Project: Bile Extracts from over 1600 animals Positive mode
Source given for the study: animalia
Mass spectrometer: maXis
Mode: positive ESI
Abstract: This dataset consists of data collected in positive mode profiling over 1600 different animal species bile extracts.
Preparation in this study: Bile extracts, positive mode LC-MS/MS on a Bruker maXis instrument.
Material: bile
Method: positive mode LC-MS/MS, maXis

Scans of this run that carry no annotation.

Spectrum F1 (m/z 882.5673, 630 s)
146.9878	0.045
158.9637	0.788
200.9498	0.056
216.9164	0.046
218.9137	0.070
226.8983	0.089
226.9498	1.000
227.9506	0.063
228.9579	0.105
270.8966	0.043
270.9778	0.186
271.9633	0.040
338.9622	0.042
346.9879	0.040
373.2397	0.040
474.9502	0.050
678.4847	0.043
678.6133	0.217
679.6078	0.157
680.6216	0.052
709.6154	0.042

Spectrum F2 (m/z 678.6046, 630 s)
135.0029	0.358
158.9706	0.083
200.9594	0.203
216.9232	0.058
226.9532	0.080
270.9785	0.292
336.9301	0.071
339.1866	0.067
341.2153	0.070
474.9372	0.052
544.2062	0.054
544.2663	0.066
675.5393	0.079
675.6064	0.171
676.6033	0.109
678.5984	1.000

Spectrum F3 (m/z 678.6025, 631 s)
135.0022	0.122
137.1284	0.056
158.9645	0.078
200.9552	0.165
202.9944	0.070
226.9368	0.084
226.9563	0.091
237.0536	0.051
270.9720	0.233
336.9304	0.058
340.2379	0.053
342.8593	0.054
675.5394	0.097
675.5857	0.193
675.6171	0.162
676.5246	0.065
676.6082	0.124
678.6051	1.000

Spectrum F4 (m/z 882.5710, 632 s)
146.9843	0.066
158.9292	0.079
158.9641	0.977
226.9523	1.000
229.0704	0.040
270.9803	0.141
315.0098	0.038
319.1185	0.043
329.2271	0.041
404.9193	0.068
406.9480	0.078
437.1961	0.038
474.9492	0.046
678.4846	0.040
678.5119	0.042
678.5972	0.210
679.5587	0.051
679.6060	0.091
679.6544	0.040
680.5775	0.048
751.5221	0.040

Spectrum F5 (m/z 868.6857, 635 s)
135.0022	0.021
146.9849	0.028
147.9872	0.020
165.0024	0.022
216.9231	0.032
226.9498	0.062
273.0273	0.021
275.1490	0.025
300.0598	0.020
395.0127	0.024
463.2013	0.023
674.5754	0.023
730.6243	0.028
798.5845	0.020
804.5031	0.020
868.6871	1.000

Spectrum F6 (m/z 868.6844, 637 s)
213.0083	0.018
226.9354	0.020
270.9785	0.015
294.9228	0.012
328.2052	0.011
518.3182	0.014
616.5684	0.014
668.6124	0.012
730.6438	0.023
735.5287	0.011
798.4859	0.013
804.4968	0.012
866.6423	0.012
868.6828	1.000

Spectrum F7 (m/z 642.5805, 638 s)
135.0051	0.075
264.2614	0.267
283.2641	0.104
284.2563	0.103
301.2218	0.050
311.2972	0.122
312.2672	0.053
312.2971	0.095
358.3372	0.054
640.4558	0.051
640.5881	0.054
642.5714	1.000

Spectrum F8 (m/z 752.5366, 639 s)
616.4094	0.041
616.5618	1.000
617.5628	0.385
618.5024	0.031
618.5699	0.077
668.5676	0.021
709.3782	0.139
710.3878	0.085
711.3755	0.110
712.3889	0.056

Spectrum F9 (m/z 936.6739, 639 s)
158.9627	0.117
216.9031	0.034
226.9127	0.040
226.9511	0.187
484.3397	0.036
524.3018	0.023
668.5408	0.080
668.5912	0.106
868.4531	0.049
868.6866	1.000
869.4880	0.026
869.6874	0.499
870.5746	0.026
870.6943	0.096
871.6926	0.046
890.6332	0.025
890.6859	0.045
891.6087	0.027
891.6591	0.029

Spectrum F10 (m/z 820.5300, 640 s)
155.0230	0.053
158.9623	1.000
226.9164	0.132
226.9495	0.865
616.4672	0.053
616.5572	0.500
617.5703	0.197
619.5667	0.051
640.5971	0.056
668.5829	0.077
669.5627	0.050

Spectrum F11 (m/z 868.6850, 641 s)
158.9663	0.061
184.9684	0.006
226.9471	0.034
502.3279	0.008
533.2592	0.006
616.5542	0.006
668.5951	0.029
669.5983	0.013
688.6263	0.010
691.6370	0.007
801.5791	0.006
804.7809	0.006
866.6967	0.008
868.6863	1.000

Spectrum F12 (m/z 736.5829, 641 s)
668.4318	0.039
668.5923	1.000
669.5990	0.461
670.5868	0.128
671.5971	0.022

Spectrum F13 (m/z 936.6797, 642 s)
158.9650	0.129
218.9212	0.029
226.9494	0.363
294.9436	0.050
668.4976	0.021
668.5822	0.070
669.6107	0.025
868.4954	0.051
868.5819	0.229
868.6846	1.000
869.5097	0.029
869.6922	0.578
870.4738	0.025
870.6847	0.175
871.6696	0.055
871.7113	0.038
890.6737	0.033
891.5911	0.023
891.6956	0.042

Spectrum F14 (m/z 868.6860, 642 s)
158.9626	0.040
216.9215	0.006
226.9513	0.047
257.1024	0.006
355.2059	0.005
463.2096	0.008
668.4428	0.005
668.5250	0.008
668.5832	0.024
669.5731	0.008
688.6373	0.006
689.5967	0.006
739.5051	0.006
801.6774	0.008
868.6873	1.000

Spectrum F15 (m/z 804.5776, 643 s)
146.9633	0.030
146.9843	0.031
158.9655	0.041
184.0719	0.078
597.4841	0.025
603.5326	0.029
625.4575	0.025
625.5131	0.036
666.9146	0.027
668.4081	0.030
668.5927	1.000
669.4402	0.029
669.5429	0.159
669.5947	0.468
670.5493	0.049
670.6016	0.139
671.6042	0.029
749.5049	0.051

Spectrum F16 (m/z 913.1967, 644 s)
158.9645	0.165
223.0590	0.088
224.0623	0.069
225.0637	0.090
226.9142	0.058
226.9501	0.582
294.9335	0.078
299.0593	0.218
300.0641	0.081
301.0688	0.067
355.0371	0.087
355.0710	0.240
356.0688	0.214
357.0663	0.172
359.0255	0.174
360.0269	0.071
361.0282	0.066
361.9875	0.059
429.0976	0.089
430.0818	0.077
642.5694	0.114
913.1946	1.000

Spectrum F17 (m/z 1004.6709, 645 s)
208.2054	0.038
218.9169	0.030
226.9501	0.168
362.9265	0.021
668.5975	0.040
868.4721	0.039
868.6838	1.000
869.4631	0.021
869.5350	0.044
869.6881	0.501
870.4440	0.024
870.6048	0.036
870.6902	0.155
871.6248	0.034
890.6901	0.027
1001.6981	0.025
1002.7673	0.022

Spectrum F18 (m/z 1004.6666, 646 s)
158.9642	0.041
226.9532	0.193
868.4260	0.032
868.4821	0.066
868.6882	1.000
869.5251	0.025
869.6843	0.591
870.6075	0.044
870.6968	0.216
871.7047	0.046
890.6759	0.021
1000.7186	0.028

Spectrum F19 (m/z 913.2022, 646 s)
158.9647	0.281
216.9201	0.151
223.0621	0.135
226.0460	0.132
226.9512	1.000
294.9360	0.179
297.0646	0.119
299.0754	0.122
300.0671	0.217
301.0548	0.164
355.0674	0.418
356.0727	0.219
357.0669	0.371
359.0318	0.134
360.0368	0.124
361.0149	0.105
371.0940	0.135
372.0872	0.160
373.0947	0.101
374.0806	0.207
642.5803	0.190
643.5647	0.121

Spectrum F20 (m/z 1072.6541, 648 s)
134.9996	0.055
135.0243	0.047
158.9576	0.047
226.9491	0.272
495.2441	0.038
868.6944	1.000
869.5477	0.058
869.6965	0.485
870.6954	0.209
890.6553	0.150
891.5908	0.047
891.6708	0.069
892.6727	0.052
934.5437	0.034
936.3842	0.036

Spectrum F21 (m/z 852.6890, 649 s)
158.9780	0.054
176.0598	0.054
226.9479	0.104
721.5618	0.059
723.5312	0.062
784.5580	0.055
850.3614	0.053
850.5702	0.210
850.6813	0.954
852.6985	1.000

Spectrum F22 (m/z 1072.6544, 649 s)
158.9526	0.046
158.9640	0.065
226.9507	0.423
362.9087	0.083
372.1130	0.051
429.3266	0.061
524.3185	0.054
868.4104	0.050
868.5129	0.114
868.6885	1.000
869.6060	0.112
869.6982	0.715
870.6948	0.153
871.7059	0.057
890.5602	0.047
890.6710	0.245
891.6130	0.043
891.6792	0.081
892.6567	0.043
892.7046	0.045

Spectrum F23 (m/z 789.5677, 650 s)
184.0762	1.000
185.0796	0.136
214.1703	0.054
226.9503	0.116
542.4732	0.081
666.4795	0.061
719.6550	0.052
721.4600	0.115
721.5797	0.647
722.5820	0.365
723.5204	0.051
723.5923	0.174
725.5416	0.074

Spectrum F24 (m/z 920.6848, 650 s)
158.9319	0.052
213.0059	0.055
226.9440	0.196
243.9321	0.054
773.5642	0.066
782.5701	0.056
850.5251	0.061
850.5894	0.220
850.6791	1.000
851.6825	0.392
852.2463	0.052
852.5646	0.106
852.6451	0.299
852.6949	0.773
853.6990	0.243
854.6440	0.077
854.6982	0.120
855.6979	0.070
873.4891	0.059
916.2546	0.056
917.1874	0.082
918.1872	0.093

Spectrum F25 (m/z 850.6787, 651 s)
135.0004	0.026
158.9605	0.031
226.9528	0.077
282.2878	0.042
300.2770	0.023
300.8948	0.022
484.3242	0.027
666.8456	0.026
667.6267	0.022
685.6531	0.036
721.4635	0.030
721.5209	0.022
724.5004	0.024
780.5383	0.028
783.5638	0.033
802.7719	0.023
808.0150	0.022
848.6084	0.028
850.6804	1.000

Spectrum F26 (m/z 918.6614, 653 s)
135.0009	0.031
158.9586	0.060
226.9491	0.053
242.2837	0.026
370.9024	0.027
850.2648	0.027
850.4252	0.038
850.6734	1.000
851.5176	0.044
851.6823	0.600
852.6014	0.063
852.6882	0.350
853.6593	0.077
853.7123	0.047
854.6742	0.041
855.6801	0.026
872.6763	0.029
873.6505	0.032
915.1908	0.030

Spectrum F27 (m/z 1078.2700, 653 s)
158.9674	0.082
226.9533	0.311
285.0130	0.088
299.0604	0.152
355.0696	0.227
356.0542	0.073
357.0518	0.100
359.0316	0.149
371.0952	0.106
372.1132	0.071
373.0980	0.088
374.1014	0.075
429.0924	0.082
445.1269	0.069
447.1261	0.088
869.6302	0.069
869.6943	0.111
869.7408	0.092
870.7132	0.108
871.6813	0.064
892.6705	0.070
1078.2717	1.000

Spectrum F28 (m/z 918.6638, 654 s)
158.9543	0.023
226.9508	0.058
723.4614	0.023
782.5667	0.026
850.5184	0.065
850.6742	1.000
851.4374	0.024
851.6825	0.616
852.5706	0.032
852.6849	0.245
853.6247	0.033
853.7017	0.089
872.6169	0.020
872.6566	0.043
873.6640	0.021

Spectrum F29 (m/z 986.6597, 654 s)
216.9206	0.049
226.9524	0.066
674.5634	0.037
781.6243	0.033
850.3743	0.035
850.4708	0.074
850.5352	0.081
850.6753	1.000
851.4648	0.036
851.5468	0.092
851.6782	0.445
852.6290	0.160
852.6911	0.420
853.6669	0.143
983.7458	0.049
984.7728	0.041

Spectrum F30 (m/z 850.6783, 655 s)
105.0482	0.007
184.0724	0.007
185.1138	0.005
203.0567	0.007
226.9533	0.014
232.9030	0.007
282.2690	0.008
300.2786	0.010
301.2677	0.007
484.3192	0.008
512.2903	0.007
599.4459	0.006
643.5878	0.005
667.5896	0.005
671.5984	0.005
850.6769	1.000

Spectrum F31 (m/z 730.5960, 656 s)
162.0537	0.034
184.0693	0.046
344.2317	0.039
392.8892	0.032
435.3252	0.032
660.4456	0.036
660.5867	0.629
661.5895	0.323
662.3686	0.033
662.6039	1.000
663.5976	0.470
664.6165	0.155
686.4147	0.067
727.4728	0.120
728.4844	0.122
728.7119	0.032

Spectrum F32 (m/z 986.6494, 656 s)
226.9534	0.177
243.9478	0.034
421.2094	0.035
430.9085	0.032
597.4778	0.036
850.4402	0.041
850.6696	1.000
851.5120	0.073
851.5778	0.093
851.6821	0.761
852.6382	0.182
852.6913	0.181
853.6974	0.090
872.4163	0.032
873.6780	0.033
982.7161	0.035

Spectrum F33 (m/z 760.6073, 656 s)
158.9552	0.050
184.0711	0.208
185.0754	0.046
200.9382	0.037
218.9256	0.038
226.9536	0.109
245.1969	0.046
688.6311	0.144
689.5454	0.051
689.6234	0.135
690.5779	0.053
690.6296	0.049
692.6182	1.000
693.6180	0.410
694.5562	0.036
694.6198	0.124
715.6175	0.037

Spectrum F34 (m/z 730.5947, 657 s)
117.9531	0.027
658.5957	0.022
660.5315	0.142
660.5888	0.440
661.5013	0.036
661.5775	0.240
662.4573	0.049
662.6037	1.000
663.4568	0.049
663.6045	0.456
664.5284	0.053
664.6127	0.117
665.5542	0.023
684.5886	0.026
686.4589	0.048
727.4349	0.065
727.4848	0.122
728.3623	0.022
728.4717	0.025
728.5368	0.024

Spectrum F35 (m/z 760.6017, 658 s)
134.0239	0.054
176.0600	0.130
184.0732	0.261
185.0567	0.054
226.9386	0.049
426.3042	0.047
688.6401	0.141
689.5800	0.126
689.6246	0.243
690.6218	0.139
692.4337	0.049
692.4987	0.177
692.6102	1.000
693.6207	0.512
694.5907	0.128
714.5845	0.069
758.5612	0.056

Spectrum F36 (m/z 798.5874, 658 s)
146.9847	0.033
184.0555	0.032
613.4656	0.040
613.5206	0.049
660.5927	0.439
661.5308	0.078
661.5898	0.315
662.4185	0.032
662.6052	1.000
663.4582	0.055
663.5411	0.085
663.6136	0.414
664.5832	0.077
664.6339	0.079
796.7366	0.046

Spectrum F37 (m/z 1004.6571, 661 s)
158.9618	0.219
191.0327	0.057
226.9493	0.833
294.9366	0.171
298.9935	0.051
362.9273	0.058
474.9283	0.047
661.5596	0.051
850.6712	0.110
866.6953	0.079
868.4269	0.101
868.5420	0.146
868.6829	1.000
869.5330	0.069
869.6863	0.597
870.6440	0.086
870.7116	0.133
871.7056	0.060
872.6494	0.072
1000.7181	0.048
1002.7105	0.132

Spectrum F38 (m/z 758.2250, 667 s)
167.0551	0.519
184.0736	0.083
223.0663	0.079
225.0462	0.278
239.0930	0.447
240.0964	0.100
281.0488	0.122
299.0616	1.000
300.0652	0.373
301.0590	0.182
344.9717	0.087
355.0629	0.187
356.0731	0.085
359.0278	0.583
360.0314	0.219
415.0318	0.256
416.0380	0.108
429.0920	0.146
430.0807	0.079
503.1045	0.105
504.1062	0.108
688.6161	0.081

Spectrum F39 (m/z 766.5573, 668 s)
158.9649	0.062
184.0787	0.076
218.9138	0.043
226.9511	0.367
240.0968	0.039
299.0526	0.054
300.0479	0.066
359.0542	0.051
362.9252	0.056
417.0400	0.055
630.4202	0.061
630.4664	0.071
630.5762	1.000
631.4684	0.075
631.5755	0.396
632.5323	0.087
632.5803	0.075
633.4125	0.038
763.1663	0.461
764.0901	0.084
764.1812	0.731
765.0157	0.058

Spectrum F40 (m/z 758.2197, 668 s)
149.0458	0.129
167.0548	0.695
225.0421	0.268
226.9524	0.081
239.0942	0.465
240.0966	0.136
241.0925	0.108
281.0504	0.131
285.0116	0.116
299.0601	1.000
300.0606	0.225
301.0616	0.159
344.9773	0.166
355.0688	0.238
356.0688	0.134
359.0267	0.674
360.0241	0.225
361.0269	0.164
415.0337	0.283
416.0325	0.102
429.0777	0.174
431.0893	0.081

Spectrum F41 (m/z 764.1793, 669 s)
149.0466	0.142
167.0525	0.146
184.0721	0.149
225.0373	0.147
226.9512	0.185
239.0966	0.198
240.0903	0.147
241.0967	0.127
299.0582	0.328
300.0576	0.174
301.0578	0.229
302.0549	0.148
344.9810	0.102
357.0639	0.157
360.0271	0.112
361.0300	0.204
431.0862	0.099
630.4652	0.101
630.5737	0.649
631.5499	0.108
631.5854	0.213
764.1862	1.000

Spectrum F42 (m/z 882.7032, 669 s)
134.9819	0.112
135.0054	0.086
158.9613	0.178
187.1447	0.061
226.9463	0.277
270.9771	0.273
338.9567	0.074
362.9276	0.087
474.9822	0.062
516.0197	0.052
516.3637	0.058
542.4637	0.062
812.5462	0.081
882.7017	1.000

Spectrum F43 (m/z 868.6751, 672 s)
135.0020	0.023
226.9542	0.087
270.9686	0.027
325.2052	0.020
362.9220	0.030
430.9144	0.024
582.3383	0.024
864.7115	0.046
865.7091	0.080
866.5879	0.039
866.6958	0.138
868.6793	1.000

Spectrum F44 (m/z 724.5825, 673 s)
135.0027	0.047
146.9772	0.102
177.0387	0.046
226.9435	0.068
270.9827	0.052
314.9937	0.050
317.8863	0.058
327.1949	0.045
504.5030	0.042
542.4789	0.247
543.4833	0.139
656.4672	0.152
656.5884	1.000
657.6048	0.313
658.5408	0.070
658.6091	0.091
659.6036	0.052
666.4635	0.073
666.4886	0.091
685.3307	0.059
685.4374	0.147
686.4261	0.053

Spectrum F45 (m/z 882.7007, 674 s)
134.9950	0.053
158.9553	0.055
200.9547	0.131
226.9517	0.259
268.9671	0.051
270.9789	0.226
406.9334	0.041
409.1848	0.046
676.6121	0.044
678.3235	0.044
702.6481	0.040
810.5096	0.042
882.6965	1.000

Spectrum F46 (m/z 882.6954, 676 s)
132.9845	0.042
135.0021	0.097
158.9519	0.049
158.9661	0.068
176.0707	0.055
200.9574	0.085
226.9503	0.195
270.9485	0.072
270.9768	0.189
271.9847	0.065
338.9597	0.041
362.9248	0.041
406.9539	0.056
474.9334	0.069
643.6161	0.038
677.5471	0.039
879.7350	0.041
882.6999	1.000

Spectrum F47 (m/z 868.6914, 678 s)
134.9975	0.049
158.9690	0.049
209.1051	0.032
216.9229	0.054
226.9151	0.045
226.9505	0.148
267.0242	0.033
310.9278	0.034
373.2176	0.036
458.9957	0.040
732.5767	0.035
732.6367	0.050
733.6562	0.039
734.6479	0.042
864.6078	0.058
864.6923	0.180
865.4941	0.056
865.5819	0.036
865.6971	0.242
866.6015	0.032
866.7012	0.134
868.6835	1.000

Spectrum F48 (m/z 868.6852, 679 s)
134.9986	0.040
158.9632	0.120
226.8985	0.054
226.9512	0.177
270.9537	0.047
352.8882	0.064
408.8757	0.046
697.0193	0.039
796.5872	0.042
864.5984	0.069
864.6885	0.198
865.5594	0.042
865.6750	0.190
865.7158	0.204
866.5444	0.073
866.6182	0.116
866.7012	0.169
868.6810	1.000

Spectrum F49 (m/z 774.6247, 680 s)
134.9900	0.033
158.9651	0.088
184.0723	0.082
226.9513	0.334
228.9564	0.033
294.9399	0.039
299.1306	0.034
362.2786	0.035
362.9158	0.071
425.3094	0.029
435.1516	0.030
494.9947	0.029
705.6785	0.033
706.5028	0.031
706.6318	1.000
707.4782	0.053
707.5235	0.048
707.6360	0.315
708.5627	0.031
708.6444	0.089
728.6031	0.035
771.5143	0.035

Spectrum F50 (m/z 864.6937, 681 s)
158.9487	0.064
160.9707	0.055
213.1602	0.064
218.9175	0.062
224.0580	0.050
226.9561	0.127
268.9622	0.056
301.2923	0.059
320.9580	0.054
542.4924	0.077
543.5009	0.055
666.4412	0.051
707.6354	0.060
732.6385	0.073
796.5228	0.062
798.5057	0.060
851.4050	0.052
862.7717	0.069
864.6876	1.000

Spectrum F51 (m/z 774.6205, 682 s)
158.9654	0.039
226.9499	0.138
227.9567	0.036
228.9536	0.021
362.9268	0.031
706.5241	0.077
706.6310	1.000
707.5001	0.066
707.6303	0.376
708.6321	0.136
709.6274	0.021
728.6290	0.041
729.6317	0.023

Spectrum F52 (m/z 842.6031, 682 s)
158.9651	0.075
217.1274	0.025
226.9046	0.027
226.9509	0.232
227.9421	0.041
237.0610	0.025
298.0367	0.024
362.9009	0.024
362.9307	0.060
461.1697	0.026
665.6144	0.024
670.5975	0.024
706.4207	0.025
706.6315	1.000
707.6348	0.460
708.5986	0.089
708.6448	0.212
708.8356	0.023
729.5599	0.034
839.1384	0.026
840.6523	0.030

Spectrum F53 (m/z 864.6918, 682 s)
135.0044	0.101
146.9777	0.070
158.9443	0.088
170.9599	0.052
175.0046	0.062
226.9499	0.062
261.1489	0.053
468.9881	0.055
492.9222	0.074
584.3594	0.054
667.4775	0.058
726.5741	0.097
732.6411	0.072
798.5425	0.052
864.6942	1.000

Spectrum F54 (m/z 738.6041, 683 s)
223.9846	0.035
226.9143	0.031
226.9532	0.061
270.9707	0.045
341.1530	0.028
469.3212	0.028
670.4224	0.036
670.4869	0.128
670.6138	1.000
671.4426	0.045
671.5005	0.047
671.6115	0.415
672.6119	0.144
674.5557	0.035
674.6086	0.096
735.4673	0.032

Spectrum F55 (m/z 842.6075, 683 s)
158.9669	0.022
200.9479	0.025
226.9512	0.119
227.9411	0.022
294.9495	0.025
296.2952	0.022
362.9257	0.030
706.4415	0.024
706.6318	1.000
707.4953	0.034
707.6288	0.496
708.5622	0.047
708.6298	0.153
709.6443	0.027

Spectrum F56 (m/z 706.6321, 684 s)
158.9644	0.195
184.0727	0.302
185.0843	0.050
186.0788	0.044
226.9215	0.079
226.9530	0.380
229.1672	0.041
430.9261	0.042
511.2711	0.046
703.5980	0.064
706.6388	1.000

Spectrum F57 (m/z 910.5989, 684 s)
146.9846	0.037
158.9644	1.000
159.9276	0.024
226.8784	0.031
226.9524	0.958
294.9253	0.025
362.9189	0.046
690.2864	0.022
706.6336	0.201
707.4609	0.024
707.6307	0.164
708.6093	0.054

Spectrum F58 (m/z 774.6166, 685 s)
226.9523	0.036
706.3868	0.022
706.4774	0.047
706.6318	1.000
707.6315	0.447
708.6436	0.101
728.6124	0.055

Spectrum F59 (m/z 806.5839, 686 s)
146.9809	0.082
184.0788	0.020
625.5009	0.032
670.4186	0.024
670.6094	1.000
671.6118	0.479
672.5222	0.021
672.5674	0.041
672.6192	0.103
674.6072	0.022
749.4924	0.027

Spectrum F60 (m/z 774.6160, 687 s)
362.2655	0.021
706.4879	0.056
706.6295	1.000
707.6330	0.564
708.6288	0.148
728.6102	0.033
